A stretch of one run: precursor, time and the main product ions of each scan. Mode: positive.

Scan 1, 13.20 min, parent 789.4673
mz,intensity
72.8769,3
89.9710,2
96.0543,3
99.1207,3
201.1230,5
277.9537,3
361.3975,3
398.2407,30
414.2143,100
414.2355,12
415.2177,13
475.2938,3
627.2626,3
779.7468,3

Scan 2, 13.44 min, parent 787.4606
mz,intensity
100.8815,1
113.8656,2
126.8408,1
148.9205,1
162.1211,1
184.0732,17
201.1236,7
204.2168,1
213.2434,1
236.0812,1
281.7787,2
398.2421,8
455.4683,2
483.3669,3
527.6863,1
557.5815,2
694.3419,2
787.4597,100

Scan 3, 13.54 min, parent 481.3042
mz,intensity
57.9888,1
63.9103,1
84.0432,1
88.9129,1
96.8958,1
112.0985,1
129.9696,1
227.9054,1
258.1859,1
279.0612,1
368.6778,1
381.2879,3
413.1780,1
462.9332,1
464.1906,1
481.3044,100

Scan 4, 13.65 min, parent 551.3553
mz,intensity
550.6285,33
551.3560,100
551.6316,23
551.8323,3

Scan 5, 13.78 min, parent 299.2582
mz,intensity
60.0444,4
83.0853,1
89.9696,1
97.1012,1
179.0338,4
197.0441,2
258.2425,100
259.1286,2
259.1425,2
259.2456,7
268.2637,2
282.1229,1
282.2791,2

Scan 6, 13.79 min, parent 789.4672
mz,intensity
72.8753,2
89.0598,2
89.9699,2
113.8684,2
216.9527,1
259.2333,1
262.7210,2
344.4061,2
367.6581,2
398.2422,19
399.2432,2
402.3065,2
414.2150,100
415.2177,8
455.4787,2
551.3536,2
587.7077,2
789.4583,12

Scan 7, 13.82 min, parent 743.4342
mz,intensity
72.8781,1
84.0810,2
97.9555,2
118.9787,2
201.1234,14
207.1870,1
228.1192,2
319.2331,2
384.3051,2
425.3395,5
605.2153,2
644.5002,2
743.4340,100

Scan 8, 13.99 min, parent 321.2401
mz,intensity
59.9035,1
62.9576,1
89.9683,1
89.9907,1
137.9040,1
138.9860,1
141.1433,1
141.9975,1
174.8885,1
228.2315,1
291.7133,1
321.2396,100

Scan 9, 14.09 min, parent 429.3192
mz,intensity
84.0806,1
201.1236,1
219.1336,1
343.2213,3
429.3185,100

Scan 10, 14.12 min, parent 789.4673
mz,intensity
108.8601,2
214.8027,3
333.8124,3
371.9370,3
392.2811,3
398.2419,18
414.2146,100
414.2375,11
415.2189,12
437.7695,3
475.8714,4
475.9076,4
614.5991,3
700.0190,3
738.8822,3
755.0668,3
778.5744,3
789.4596,4

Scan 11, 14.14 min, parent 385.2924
mz,intensity
81.0697,1
95.0854,1
109.1011,1
133.1011,1
147.1168,1
159.1169,2
161.1323,1
173.1326,1
177.1272,1
255.2106,1
303.1909,1
343.2213,16
344.2247,11
345.2285,1
367.3353,5
368.3390,1
385.2919,100

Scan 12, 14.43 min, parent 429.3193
mz,intensity
84.0808,1
201.1230,1
301.1408,1
317.1354,1
429.3191,100

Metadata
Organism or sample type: Micromonospora chokoriensis
Instrument: Q Exactive
Preparation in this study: Bligh and Dyer liquid-liquid extraction of agar-grown cultures; dried lower layer reconstituted in methanol; LC-MS/MS on Q Exactive.
Sample: extract: Bligh and Dyer extraction, lower layer, methanol reconstituted; medium: A1 agar; method: Q Exactive
Title: Micromonospora DesFerrioxamines
Accession: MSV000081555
